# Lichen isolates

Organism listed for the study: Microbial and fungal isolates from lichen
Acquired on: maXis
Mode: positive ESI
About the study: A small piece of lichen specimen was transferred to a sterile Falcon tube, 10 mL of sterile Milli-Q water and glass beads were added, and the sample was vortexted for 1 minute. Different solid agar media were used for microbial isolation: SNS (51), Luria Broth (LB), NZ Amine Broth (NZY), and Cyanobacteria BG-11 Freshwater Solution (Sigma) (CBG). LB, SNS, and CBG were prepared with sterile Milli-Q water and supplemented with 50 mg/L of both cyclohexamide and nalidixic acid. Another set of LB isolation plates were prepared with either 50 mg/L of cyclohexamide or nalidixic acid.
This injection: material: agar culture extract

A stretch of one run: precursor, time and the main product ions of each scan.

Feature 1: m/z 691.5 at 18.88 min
146.1 | 38; 171.1 | 30; 186.6 | 39; 266.0 | 28; 273.1 | 31; 277.1 | 30; 277.3 | 32; 323.2 | 28; 385.6 | 30; 442.3 | 30; 485.2 | 28; 515.8 | 32; 538.8 | 34; 549.5 | 41; 551.5 | 45; 554.9 | 33; 565.5 | 26; 620.5 | 28; 623.4 | 32; 671.6 | 30; 688.6 | 30; 688.9 | 47; 689.4 | 34; 689.4 | 28; 689.6 | 41; 689.8 | 33; 691.5 | 999; 691.6 | 31

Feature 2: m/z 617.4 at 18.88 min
45.5 | 51; 173.1 | 112; 174.1 | 52; 189.1 | 68; 216.8 | 57; 262.5 | 52; 264.2 | 53; 294.9 | 52; 315.1 | 53; 327.2 | 83; 328.2 | 64; 337.1 | 53; 339.3 | 62; 463.2 | 55; 520.4 | 50; 539.4 | 53; 543.0 | 53; 594.0 | 57; 600.4 | 68; 600.5 | 56; 613.9 | 56; 614.4 | 61; 614.9 | 51; 615.1 | 213; 615.4 | 119; 615.5 | 51; 617.4 | 999; 617.6 | 56

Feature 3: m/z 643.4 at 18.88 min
119.0 | 79; 161.1 | 100; 174.1 | 83; 184.1 | 71; 203.1 | 85; 217.1 | 85; 245.2 | 69; 307.2 | 503; 338.3 | 105; 341.9 | 96; 343.2 | 83; 361.2 | 79; 363.2 | 148; 437.8 | 79; 441.3 | 96; 475.2 | 90; 498.7 | 101; 557.5 | 96; 559.4 | 109; 573.4 | 73; 585.5 | 73; 601.0 | 75; 601.0 | 69; 623.8 | 86; 625.5 | 77; 640.5 | 69; 641.6 | 73; 643.4 | 999

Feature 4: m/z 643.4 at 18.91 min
61.0 | 39; 147.1 | 41; 175.0 | 44; 205.2 | 40; 221.1 | 59; 280.0 | 47; 307.2 | 351; 308.2 | 131; 337.3 | 58; 363.2 | 74; 365.0 | 48; 371.0 | 44; 371.2 | 40; 401.9 | 39; 438.2 | 56; 446.8 | 52; 460.4 | 46; 490.9 | 47; 493.0 | 38; 507.2 | 43; 601.0 | 48; 605.9 | 48; 606.5 | 44; 640.4 | 75; 640.4 | 44; 640.5 | 69; 641.6 | 50; 643.4 | 999

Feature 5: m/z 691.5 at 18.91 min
159.0 | 73; 184.1 | 78; 194.1 | 66; 205.0 | 76; 227.0 | 75; 233.0 | 71; 233.0 | 75; 280.3 | 81; 282.9 | 68; 420.9 | 66; 515.3 | 80; 526.8 | 71; 540.3 | 80; 551.5 | 134; 570.9 | 70; 624.8 | 66; 660.9 | 75; 662.2 | 73; 662.6 | 66; 664.8 | 73; 673.7 | 66; 688.5 | 65; 689.0 | 81; 689.5 | 106; 689.6 | 104; 691.1 | 68; 691.5 | 999; 691.6 | 99

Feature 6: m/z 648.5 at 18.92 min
159.0 | 160; 160.5 | 117; 210.1 | 96; 217.1 | 103; 229.1 | 130; 262.5 | 117; 267.1 | 94; 285.1 | 98; 301.0 | 123; 362.9 | 98; 387.4 | 114; 439.2 | 105; 443.9 | 96; 529.4 | 101; 579.3 | 96; 581.4 | 192; 609.0 | 101; 613.4 | 112; 619.4 | 103; 629.4 | 107; 631.5 | 107; 644.4 | 101; 645.4 | 320; 646.4 | 162; 646.6 | 96; 648.5 | 999; 648.6 | 167; 648.7 | 112

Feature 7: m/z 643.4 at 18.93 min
165.2 | 97; 174.2 | 91; 189.4 | 106; 207.0 | 93; 223.1 | 112; 232.6 | 91; 248.1 | 89; 285.3 | 100; 285.6 | 97; 307.2 | 802; 307.2 | 116; 308.1 | 243; 309.2 | 93; 330.2 | 93; 358.2 | 131; 363.2 | 108; 371.2 | 91; 463.2 | 100; 496.3 | 91; 619.0 | 100; 640.4 | 116; 640.5 | 95; 641.0 | 114; 641.4 | 110; 643.4 | 999; 643.5 | 93; 643.6 | 164; 643.7 | 97

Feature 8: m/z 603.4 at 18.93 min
59.3 | 56; 109.1 | 54; 130.0 | 58; 137.1 | 76; 174.8 | 59; 210.1 | 58; 227.0 | 92; 232.0 | 54; 233.0 | 70; 243.2 | 70; 243.9 | 63; 258.9 | 56; 290.1 | 54; 301.2 | 56; 306.3 | 59; 337.3 | 53; 371.3 | 71; 401.9 | 58; 402.1 | 70; 441.3 | 62; 470.9 | 80; 497.3 | 63; 583.9 | 58; 589.5 | 56; 601.5 | 132; 601.6 | 88; 603.1 | 59; 603.4 | 999

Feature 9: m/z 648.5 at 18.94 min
75.8 | 97; 143.4 | 87; 217.1 | 97; 226.9 | 223; 234.5 | 103; 273.2 | 112; 277.1 | 85; 307.2 | 91; 308.2 | 89; 331.2 | 124; 362.9 | 95; 378.9 | 116; 442.3 | 103; 447.9 | 124; 451.4 | 89; 452.7 | 87; 495.9 | 114; 516.4 | 122; 561.4 | 87; 575.2 | 89; 581.4 | 161; 582.4 | 114; 607.6 | 97; 608.3 | 87; 610.4 | 87; 645.4 | 143; 646.2 | 105; 648.5 | 999

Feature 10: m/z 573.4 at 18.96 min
171.0 | 58; 194.1 | 83; 211.6 | 76; 217.1 | 67; 226.9 | 71; 261.1 | 65; 291.2 | 64; 298.3 | 80; 301.0 | 59; 301.2 | 88; 337.2 | 62; 362.9 | 62; 405.3 | 64; 425.9 | 62; 437.2 | 111; 441.3 | 64; 449.2 | 76; 450.2 | 58; 458.3 | 65; 469.2 | 67; 487.6 | 65; 569.8 | 68; 570.3 | 64; 571.4 | 65; 571.5 | 65; 573.2 | 77; 573.4 | 999; 573.5 | 73

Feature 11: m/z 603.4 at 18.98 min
89.7 | 28; 148.6 | 29; 159.0 | 51; 173.1 | 61; 174.7 | 29; 176.0 | 28; 197.2 | 28; 217.1 | 34; 225.2 | 33; 227.0 | 49; 266.0 | 61; 302.9 | 31; 320.9 | 28; 323.2 | 31; 375.3 | 31; 401.9 | 44; 451.6 | 29; 488.1 | 34; 492.8 | 29; 515.4 | 41; 563.8 | 33; 599.5 | 33; 600.9 | 29; 600.9 | 29; 601.6 | 35; 603.4 | 33; 603.4 | 999; 603.5 | 58

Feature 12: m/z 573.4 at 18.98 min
155.1 | 58; 155.1 | 59; 159.0 | 64; 226.9 | 122; 237.7 | 59; 243.9 | 59; 294.9 | 62; 300.9 | 83; 352.2 | 59; 371.2 | 62; 385.2 | 66; 385.3 | 71; 434.9 | 64; 441.2 | 58; 441.3 | 85; 458.4 | 71; 516.8 | 59; 545.4 | 73; 546.5 | 61; 551.4 | 64; 554.2 | 61; 569.4 | 66; 569.8 | 62; 571.3 | 88; 571.4 | 120; 571.7 | 86; 573.4 | 999; 573.5 | 64

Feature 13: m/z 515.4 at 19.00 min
108.5 | 50; 150.9 | 41; 159.0 | 51; 178.2 | 44; 201.9 | 48; 215.3 | 41; 227.0 | 77; 228.0 | 46; 242.9 | 33; 243.9 | 37; 266.0 | 36; 326.3 | 43; 329.3 | 40; 362.9 | 40; 377.3 | 44; 379.9 | 40; 391.9 | 36; 422.4 | 37; 454.4 | 40; 460.5 | 36; 469.3 | 43; 471.3 | 39; 495.4 | 39; 508.8 | 41; 512.4 | 38; 513.3 | 43; 513.4 | 61; 515.4 | 999

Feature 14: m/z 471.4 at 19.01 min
91.2 | 65; 106.4 | 68; 130.0 | 68; 130.6 | 63; 150.5 | 57; 186.6 | 70; 230.5 | 58; 236.0 | 78; 266.0 | 86; 268.0 | 57; 281.9 | 55; 318.2 | 63; 336.8 | 60; 343.2 | 58; 362.9 | 65; 405.6 | 59; 431.3 | 73; 433.1 | 54; 444.7 | 59; 467.8 | 53; 468.1 | 78; 469.1 | 154; 469.3 | 226; 469.4 | 133; 469.8 | 53; 471.1 | 73; 471.2 | 57; 471.4 | 999

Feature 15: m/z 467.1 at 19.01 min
159.0 | 82; 160.0 | 76; 163.0 | 72; 180.0 | 90; 226.9 | 64; 246.4 | 74; 254.5 | 78; 266.0 | 215; 306.1 | 86; 321.2 | 80; 362.1 | 72; 396.2 | 76; 407.3 | 70; 415.0 | 76; 415.1 | 74; 431.2 | 92; 447.1 | 76; 465.4 | 76; 466.8 | 121; 467.1 | 999; 467.3 | 197

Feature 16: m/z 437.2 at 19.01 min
48.4 | 135; 107.6 | 141; 139.2 | 158; 151.6 | 155; 217.1 | 148; 262.2 | 135; 283.3 | 141; 285.9 | 135; 288.6 | 197; 301.2 | 155; 305.0 | 122; 317.3 | 125; 324.3 | 125; 334.1 | 128; 339.3 | 125; 357.4 | 145; 369.2 | 155; 371.2 | 256; 372.2 | 256; 374.5 | 155; 381.3 | 135; 391.2 | 135; 413.5 | 128; 418.1 | 155; 435.3 | 135; 437.2 | 999; 437.4 | 128; 437.4 | 378

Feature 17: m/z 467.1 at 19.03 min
144.8 | 55; 151.1 | 67; 159.0 | 55; 166.2 | 47; 189.0 | 51; 227.0 | 96; 263.1 | 61; 266.0 | 103; 270.2 | 50; 286.2 | 47; 319.1 | 49; 328.2 | 53; 350.5 | 47; 369.2 | 53; 369.4 | 56; 385.2 | 53; 387.7 | 57; 389.7 | 53; 395.3 | 66; 399.1 | 50; 405.3 | 58; 439.5 | 56; 460.0 | 73; 465.3 | 73; 466.8 | 57; 467.0 | 80; 467.1 | 999; 467.3 | 49

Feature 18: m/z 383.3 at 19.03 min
90.1 | 53; 91.7 | 54; 108.7 | 57; 153.0 | 77; 160.0 | 49; 223.2 | 74; 241.0 | 54; 272.7 | 60; 297.8 | 67; 334.7 | 52; 381.2 | 57; 381.3 | 43; 383.2 | 56; 383.3 | 999

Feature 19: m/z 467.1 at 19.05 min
112.4 | 39; 132.1 | 39; 134.0 | 38; 137.1 | 63; 140.2 | 41; 170.0 | 52; 177.1 | 37; 198.0 | 36; 225.1 | 36; 227.0 | 38; 266.0 | 36; 268.9 | 48; 333.0 | 42; 338.0 | 39; 347.8 | 49; 362.9 | 55; 385.3 | 38; 393.3 | 51; 400.4 | 43; 406.1 | 47; 434.1 | 36; 439.3 | 39; 442.7 | 43; 450.4 | 39; 454.0 | 41; 466.8 | 38; 467.1 | 999; 467.3 | 40

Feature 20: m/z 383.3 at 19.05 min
63.0 | 35; 89.3 | 29; 100.1 | 36; 130.0 | 26; 137.7 | 29; 172.7 | 29; 179.0 | 40; 185.0 | 38; 189.1 | 27; 218.8 | 27; 241.1 | 34; 244.4 | 27; 284.4 | 34; 302.3 | 28; 305.0 | 26; 317.7 | 27; 325.2 | 29; 327.2 | 29; 328.3 | 30; 333.2 | 25; 338.4 | 32; 344.2 | 28; 363.1 | 30; 376.7 | 30; 381.0 | 66; 381.2 | 36; 381.3 | 76; 383.3 | 999

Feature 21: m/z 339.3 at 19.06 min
104.9 | 58; 143.9 | 64; 159.9 | 55; 169.2 | 69; 254.2 | 70; 270.9 | 52; 279.2 | 54; 300.0 | 51; 300.1 | 50; 301.2 | 61; 326.2 | 48; 330.8 | 59; 337.1 | 218; 339.2 | 62; 339.3 | 999

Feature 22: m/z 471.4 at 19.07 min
56.4 | 13; 123.1 | 15; 181.7 | 15; 181.9 | 15; 183.2 | 13; 242.1 | 14; 266.0 | 21; 281.1 | 14; 295.2 | 14; 319.2 | 14; 333.0 | 16; 353.7 | 15; 391.3 | 14; 404.2 | 13; 429.9 | 16; 434.3 | 14; 454.9 | 13; 456.4 | 16; 463.7 | 16; 467.0 | 13; 468.1 | 67; 469.1 | 105; 469.3 | 67; 471.1 | 18; 471.2 | 16; 471.3 | 16; 471.4 | 999; 471.5 | 14

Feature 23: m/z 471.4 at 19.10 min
130.0 | 15; 133.1 | 16; 133.9 | 16; 136.2 | 15; 140.8 | 16; 226.9 | 16; 247.7 | 17; 291.6 | 17; 299.0 | 22; 337.0 | 20; 338.2 | 17; 340.3 | 15; 360.5 | 19; 408.8 | 19; 416.3 | 17; 423.9 | 17; 433.3 | 28; 436.7 | 18; 451.3 | 27; 456.7 | 15; 467.7 | 23; 468.1 | 77; 469.1 | 164; 469.3 | 82; 471.1 | 38; 471.3 | 21; 471.4 | 999; 471.5 | 21

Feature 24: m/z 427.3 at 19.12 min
64.5 | 20; 131.1 | 18; 147.9 | 20; 155.1 | 21; 159.0 | 20; 220.6 | 18; 227.0 | 138; 252.9 | 20; 288.3 | 20; 298.9 | 20; 306.1 | 18; 308.2 | 21; 343.3 | 21; 352.2 | 19; 357.1 | 21; 359.3 | 18; 360.0 | 22; 361.0 | 19; 380.1 | 18; 385.2 | 32; 422.5 | 19; 423.0 | 18; 423.9 | 23; 425.4 | 20; 427.1 | 24; 427.3 | 999; 427.5 | 32; 427.7 | 21

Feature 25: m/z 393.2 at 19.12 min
48.1 | 55; 81.6 | 52; 89.0 | 51; 155.0 | 52; 159.0 | 47; 194.1 | 41; 206.5 | 45; 217.0 | 44; 235.3 | 53; 238.6 | 60; 295.2 | 60; 323.0 | 41; 323.2 | 38; 324.1 | 63; 329.2 | 53; 345.2 | 55; 351.3 | 53; 353.2 | 42; 353.2 | 42; 377.2 | 41; 377.3 | 41; 378.1 | 57; 386.4 | 57; 391.2 | 48; 391.3 | 46; 393.0 | 61; 393.2 | 999; 393.3 | 50

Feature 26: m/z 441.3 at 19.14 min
55.2 | 24; 82.1 | 25; 149.0 | 28; 159.4 | 25; 171.0 | 29; 194.8 | 26; 219.4 | 28; 227.0 | 31; 255.5 | 26; 300.6 | 24; 302.2 | 26; 305.0 | 26; 315.2 | 23; 330.1 | 24; 371.2 | 82; 372.2 | 36; 373.0 | 30; 373.3 | 28; 392.2 | 26; 395.3 | 24; 397.9 | 29; 421.3 | 31; 438.2 | 25; 438.2 | 44; 438.4 | 42; 439.2 | 24; 439.4 | 29; 441.3 | 999

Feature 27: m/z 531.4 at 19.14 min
66.4 | 70; 153.1 | 78; 159.0 | 72; 171.1 | 117; 175.1 | 84; 227.0 | 90; 228.3 | 84; 251.2 | 76; 337.1 | 103; 362.9 | 105; 369.1 | 90; 430.9 | 74; 431.2 | 70; 434.9 | 70; 451.3 | 70; 453.9 | 70; 467.1 | 78; 469.3 | 157; 475.4 | 76; 528.3 | 76; 529.2 | 102; 529.4 | 484; 529.5 | 66; 531.0 | 86; 531.3 | 119; 531.4 | 999; 531.5 | 78

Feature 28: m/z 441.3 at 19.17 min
80.4 | 20; 96.8 | 25; 101.6 | 23; 149.1 | 27; 183.2 | 25; 227.0 | 22; 228.1 | 23; 266.0 | 20; 281.5 | 28; 292.2 | 25; 297.4 | 32; 307.0 | 21; 315.2 | 43; 328.5 | 21; 334.5 | 21; 353.5 | 26; 356.2 | 30; 359.0 | 21; 364.2 | 25; 371.2 | 39; 372.2 | 24; 373.3 | 23; 378.1 | 20; 412.8 | 27; 429.1 | 21; 438.2 | 40; 441.1 | 25; 441.3 | 999

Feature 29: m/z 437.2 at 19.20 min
171.7 | 90; 184.9 | 76; 198.0 | 108; 198.6 | 110; 203.4 | 92; 216.9 | 104; 220.8 | 86; 221.1 | 84; 226.9 | 74; 233.0 | 92; 235.0 | 80; 295.2 | 96; 301.1 | 84; 302.2 | 96; 320.9 | 88; 337.1 | 74; 338.2 | 72; 339.3 | 118; 371.2 | 128; 377.3 | 92; 384.3 | 82; 399.2 | 80; 403.2 | 80; 408.3 | 74; 422.4 | 76; 437.2 | 999; 437.3 | 122; 437.4 | 122

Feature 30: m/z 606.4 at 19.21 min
134.9 | 88; 156.0 | 82; 158.9 | 100; 173.1 | 263; 174.1 | 98; 182.8 | 92; 186.0 | 86; 201.0 | 84; 222.0 | 117; 227.0 | 125; 266.0 | 82; 269.0 | 84; 301.1 | 78; 302.2 | 82; 334.0 | 82; 337.1 | 92; 348.2 | 86; 401.9 | 131; 439.0 | 96; 469.9 | 94; 469.9 | 166; 523.4 | 111; 537.9 | 78; 549.5 | 80; 603.4 | 181; 604.4 | 170; 606.4 | 999; 606.5 | 105

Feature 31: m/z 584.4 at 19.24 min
149.8 | 104; 175.0 | 98; 201.0 | 98; 226.9 | 275; 242.0 | 81; 244.0 | 121; 286.0 | 85; 311.9 | 85; 327.2 | 100; 360.8 | 85; 379.9 | 108; 401.9 | 79; 417.3 | 79; 447.9 | 87; 451.1 | 75; 469.9 | 79; 483.4 | 87; 500.0 | 73; 503.0 | 96; 518.3 | 106; 530.5 | 83; 537.8 | 77; 541.4 | 92; 573.9 | 77; 581.9 | 79; 582.4 | 90; 584.4 | 999; 584.7 | 110

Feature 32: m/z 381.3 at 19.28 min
108.0 | 43; 108.9 | 39; 144.7 | 46; 159.0 | 37; 165.3 | 43; 186.3 | 38; 198.6 | 35; 216.8 | 40; 227.0 | 28; 239.1 | 45; 242.9 | 39; 243.9 | 24; 269.9 | 35; 278.6 | 52; 301.2 | 34; 314.2 | 35; 375.7 | 45; 378.3 | 39; 378.3 | 42; 379.2 | 41; 379.2 | 36; 381.1 | 44; 381.3 | 999; 381.4 | 45

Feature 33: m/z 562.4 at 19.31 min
159.0 | 205; 217.1 | 60; 219.2 | 68; 227.0 | 112; 277.1 | 93; 301.2 | 63; 310.3 | 60; 323.0 | 83; 362.9 | 72; 369.0 | 68; 393.2 | 61; 406.9 | 83; 413.9 | 60; 430.9 | 181; 491.1 | 65; 498.9 | 61; 499.3 | 83; 525.4 | 87; 529.5 | 69; 535.7 | 87; 559.4 | 134; 559.5 | 327; 560.2 | 91; 560.3 | 58; 560.4 | 113; 560.4 | 69; 560.5 | 211; 562.4 | 999

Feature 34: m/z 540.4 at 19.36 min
130.0 | 152; 146.1 | 84; 177.1 | 97; 200.9 | 101; 226.9 | 77; 266.0 | 97; 266.0 | 82; 281.1 | 99; 282.3 | 95; 304.9 | 75; 319.2 | 101; 331.2 | 95; 337.1 | 148; 360.2 | 90; 403.3 | 75; 440.3 | 75; 441.3 | 290; 442.3 | 159; 447.9 | 75; 473.1 | 84; 485.4 | 95; 504.3 | 90; 511.3 | 101; 521.5 | 79; 537.4 | 84; 537.9 | 101; 540.2 | 114; 540.4 | 999

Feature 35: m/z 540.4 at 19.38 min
53.3 | 78; 125.6 | 59; 189.1 | 58; 191.9 | 72; 219.8 | 59; 227.0 | 95; 232.1 | 73; 244.3 | 73; 256.7 | 58; 269.0 | 69; 302.9 | 95; 323.2 | 66; 334.0 | 58; 344.3 | 66; 401.9 | 67; 402.9 | 75; 430.9 | 61; 441.3 | 273; 470.3 | 78; 471.4 | 72; 481.3 | 66; 502.6 | 85; 529.9 | 63; 537.3 | 69; 537.4 | 59; 537.9 | 69; 540.4 | 999; 540.7 | 61

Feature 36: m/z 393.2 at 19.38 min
97.0 | 41; 114.9 | 54; 130.0 | 40; 134.1 | 45; 148.1 | 36; 159.0 | 37; 179.1 | 40; 196.0 | 53; 255.9 | 45; 260.9 | 42; 269.1 | 36; 276.7 | 50; 303.2 | 52; 306.2 | 44; 326.2 | 36; 340.7 | 43; 343.1 | 36; 347.3 | 57; 353.1 | 37; 370.8 | 41; 378.4 | 60; 390.1 | 42; 391.3 | 45; 393.1 | 27; 393.2 | 999; 393.3 | 28

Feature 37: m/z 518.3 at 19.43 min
135.0 | 34; 159.0 | 77; 227.0 | 52; 243.9 | 45; 255.9 | 29; 257.0 | 31; 294.9 | 31; 311.9 | 36; 317.9 | 32; 337.1 | 31; 342.2 | 30; 362.9 | 44; 381.3 | 44; 395.2 | 35; 419.6 | 44; 447.9 | 38; 448.9 | 34; 451.2 | 31; 477.3 | 48; 507.4 | 34; 507.8 | 31; 515.4 | 75; 515.9 | 30; 516.4 | 100; 516.5 | 31; 518.2 | 48; 518.3 | 999; 518.7 | 37

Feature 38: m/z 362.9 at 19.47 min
45.4 | 95; 75.5 | 71; 76.0 | 69; 101.6 | 77; 114.9 | 113; 119.0 | 81; 130.0 | 75; 148.3 | 75; 149.0 | 69; 156.4 | 101; 159.0 | 307; 159.0 | 79; 200.2 | 103; 226.3 | 71; 227.0 | 999; 233.1 | 81; 295.2 | 71; 298.1 | 111; 307.2 | 85; 360.5 | 75; 361.2 | 97; 361.2 | 184; 361.3 | 47; 363.2 | 140; 363.2 | 119; 363.3 | 83

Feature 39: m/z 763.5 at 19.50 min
108.0 | 94; 120.9 | 107; 159.0 | 90; 177.0 | 78; 214.0 | 102; 216.9 | 100; 227.0 | 129; 266.0 | 82; 269.0 | 92; 285.0 | 107; 286.0 | 92; 341.2 | 84; 352.9 | 78; 357.2 | 92; 358.3 | 88; 378.9 | 86; 477.2 | 80; 477.3 | 90; 478.2 | 105; 490.9 | 82; 614.2 | 84; 683.0 | 97; 712.9 | 131; 722.0 | 88; 759.0 | 84; 760.5 | 84; 763.4 | 157; 763.5 | 999

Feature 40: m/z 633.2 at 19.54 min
106.4 | 52; 151.2 | 65; 159.0 | 153; 217.1 | 48; 226.9 | 398; 248.6 | 47; 357.2 | 56; 362.9 | 435; 375.3 | 52; 430.9 | 240; 441.9 | 50; 474.3 | 79; 474.9 | 56; 477.2 | 77; 499.9 | 120; 515.1 | 49; 539.9 | 50; 573.4 | 53; 598.3 | 56; 598.9 | 74; 601.5 | 51; 624.0 | 47; 631.1 | 73; 631.4 | 172; 631.5 | 70; 633.2 | 999; 633.4 | 92; 633.5 | 66

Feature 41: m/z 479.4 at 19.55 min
117.0 | 88; 133.1 | 84; 217.1 | 90; 223.1 | 98; 225.1 | 177; 226.1 | 84; 247.7 | 100; 286.5 | 100; 303.9 | 84; 309.4 | 108; 312.3 | 82; 321.3 | 177; 355.3 | 100; 356.3 | 94; 367.5 | 102; 416.6 | 80; 421.4 | 219; 422.4 | 160; 423.4 | 84; 435.3 | 88; 441.3 | 289; 442.3 | 84; 461.4 | 351; 461.5 | 100; 462.4 | 114; 477.4 | 295; 479.4 | 999; 479.5 | 98

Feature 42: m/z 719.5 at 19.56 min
91.0 | 108; 143.1 | 92; 159.0 | 151; 173.1 | 76; 190.1 | 86; 199.2 | 76; 227.0 | 230; 271.0 | 94; 362.9 | 106; 430.9 | 112; 447.9 | 140; 453.1 | 79; 497.3 | 81; 516.9 | 86; 522.0 | 76; 562.4 | 81; 570.5 | 92; 575.5 | 95; 583.9 | 77; 601.2 | 92; 605.9 | 77; 628.4 | 113; 644.3 | 92; 647.5 | 79; 652.2 | 77; 717.4 | 99; 719.5 | 999; 719.6 | 122

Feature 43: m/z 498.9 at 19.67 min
48.2 | 75; 68.2 | 72; 68.3 | 73; 74.3 | 70; 98.5 | 69; 135.1 | 86; 136.7 | 66; 141.1 | 73; 159.0 | 283; 184.5 | 67; 190.8 | 78; 227.0 | 999; 322.1 | 70; 333.2 | 69; 346.7 | 75; 354.1 | 69; 362.9 | 219; 401.2 | 67; 430.9 | 171; 441.3 | 67; 454.4 | 67; 455.3 | 89; 456.3 | 86; 480.7 | 69; 495.4 | 72; 496.3 | 116; 497.3 | 75; 499.3 | 70

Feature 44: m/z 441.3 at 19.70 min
99.5 | 116; 122.9 | 76; 159.0 | 75; 178.8 | 69; 226.9 | 164; 239.1 | 67; 282.1 | 80; 297.2 | 67; 298.0 | 80; 307.2 | 71; 322.3 | 73; 323.9 | 64; 371.2 | 111; 372.2 | 98; 390.2 | 84; 391.1 | 71; 394.5 | 87; 397.8 | 84; 403.3 | 64; 406.8 | 73; 409.3 | 93; 421.1 | 67; 421.4 | 73; 421.4 | 78; 438.4 | 73; 439.3 | 67; 441.2 | 87; 441.3 | 999

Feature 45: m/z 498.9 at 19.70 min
74.6 | 87; 84.6 | 68; 129.7 | 89; 129.7 | 73; 159.0 | 331; 219.1 | 65; 226.9 | 999; 228.0 | 105; 294.9 | 96; 301.2 | 82; 302.9 | 68; 319.2 | 77; 340.1 | 70; 343.2 | 75; 362.9 | 231; 363.9 | 117; 367.0 | 86; 378.3 | 72; 403.1 | 66; 409.3 | 70; 430.9 | 166; 443.3 | 100; 455.3 | 245; 456.3 | 72; 461.0 | 93; 496.4 | 84; 496.8 | 91; 497.1 | 73

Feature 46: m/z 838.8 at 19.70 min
100.9 | 68; 119.5 | 68; 146.1 | 71; 159.0 | 123; 161.5 | 97; 192.9 | 68; 227.0 | 999; 227.0 | 71; 252.9 | 70; 294.9 | 73; 299.1 | 77; 362.9 | 121; 400.0 | 74; 430.9 | 238; 431.9 | 76; 498.9 | 129; 499.9 | 105; 554.0 | 89; 566.9 | 288; 634.9 | 135; 702.9 | 191; 703.1 | 83; 770.9 | 100; 834.5 | 71; 837.2 | 132; 837.2 | 91; 838.6 | 162; 838.8 | 88

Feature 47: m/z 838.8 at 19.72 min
56.4 | 77; 76.8 | 76; 98.4 | 90; 102.5 | 79; 119.8 | 77; 159.0 | 76; 173.1 | 91; 185.2 | 76; 227.0 | 999; 229.0 | 96; 240.0 | 83; 255.9 | 83; 322.9 | 83; 362.9 | 124; 365.9 | 81; 423.2 | 100; 430.9 | 176; 498.9 | 193; 507.0 | 84; 566.9 | 429; 634.9 | 263; 702.9 | 202; 704.9 | 86; 770.9 | 141; 791.0 | 77; 837.2 | 115; 838.6 | 317; 838.8 | 83

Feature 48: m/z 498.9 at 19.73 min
88.1 | 65; 90.0 | 57; 91.0 | 60; 108.7 | 64; 130.5 | 65; 142.8 | 60; 159.0 | 337; 161.0 | 65; 202.3 | 67; 227.0 | 999; 227.2 | 80; 228.0 | 88; 266.0 | 63; 294.9 | 95; 302.9 | 63; 311.2 | 60; 362.9 | 238; 363.9 | 88; 367.9 | 61; 397.3 | 74; 430.3 | 65; 430.9 | 71; 434.0 | 63; 455.3 | 236; 456.3 | 101; 467.3 | 75; 496.3 | 75; 497.3 | 125

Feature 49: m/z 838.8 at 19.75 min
120.5 | 103; 138.8 | 95; 159.0 | 186; 198.0 | 107; 227.0 | 999; 228.0 | 95; 229.0 | 95; 231.4 | 105; 294.9 | 140; 362.9 | 196; 404.9 | 105; 405.3 | 95; 415.0 | 93; 429.4 | 105; 430.9 | 473; 434.9 | 99; 465.2 | 101; 474.9 | 93; 498.9 | 115; 566.9 | 332; 619.0 | 97; 634.9 | 178; 678.5 | 107; 702.9 | 437; 703.9 | 99; 770.8 | 186; 775.5 | 146; 838.6 | 332

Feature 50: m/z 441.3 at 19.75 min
131.0 | 66; 159.0 | 72; 181.2 | 66; 195.0 | 68; 227.0 | 66; 227.9 | 80; 243.0 | 93; 266.0 | 55; 274.2 | 78; 305.2 | 72; 341.3 | 78; 344.1 | 76; 371.2 | 78; 372.2 | 80; 373.0 | 72; 385.3 | 68; 399.2 | 95; 400.2 | 76; 421.4 | 51; 423.4 | 70; 438.2 | 118; 438.4 | 78; 438.4 | 142; 438.8 | 87; 439.2 | 121; 441.3 | 999

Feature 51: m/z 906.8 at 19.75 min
62.2 | 77; 158.9 | 77; 159.0 | 88; 217.1 | 86; 227.0 | 999; 237.1 | 79; 318.0 | 83; 331.0 | 76; 360.9 | 83; 362.9 | 425; 402.9 | 77; 430.9 | 138; 432.9 | 91; 441.3 | 76; 498.9 | 131; 499.9 | 86; 566.9 | 81; 567.0 | 101; 569.3 | 79; 596.8 | 76; 634.9 | 108; 702.9 | 246; 703.9 | 81; 767.4 | 76; 770.8 | 136; 770.9 | 83; 771.8 | 101; 904.5 | 86

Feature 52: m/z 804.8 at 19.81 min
135.0 | 99; 142.5 | 132; 146.1 | 132; 200.5 | 119; 208.3 | 123; 224.9 | 101; 227.0 | 999; 228.0 | 126; 233.5 | 110; 266.0 | 165; 286.9 | 99; 328.8 | 117; 362.9 | 225; 383.3 | 97; 426.9 | 104; 430.9 | 315; 431.9 | 201; 469.9 | 97; 498.9 | 132; 498.9 | 159; 538.7 | 121; 566.8 | 99; 566.9 | 99; 651.9 | 106; 667.2 | 99; 736.8 | 99; 740.4 | 104; 783.5 | 99

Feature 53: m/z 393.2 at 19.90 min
141.7 | 109; 159.0 | 69; 203.4 | 66; 227.0 | 53; 229.6 | 61; 249.2 | 63; 296.9 | 74; 321.8 | 79; 327.0 | 59; 337.1 | 63; 346.7 | 58; 391.2 | 78; 391.3 | 84; 393.1 | 86; 393.2 | 999
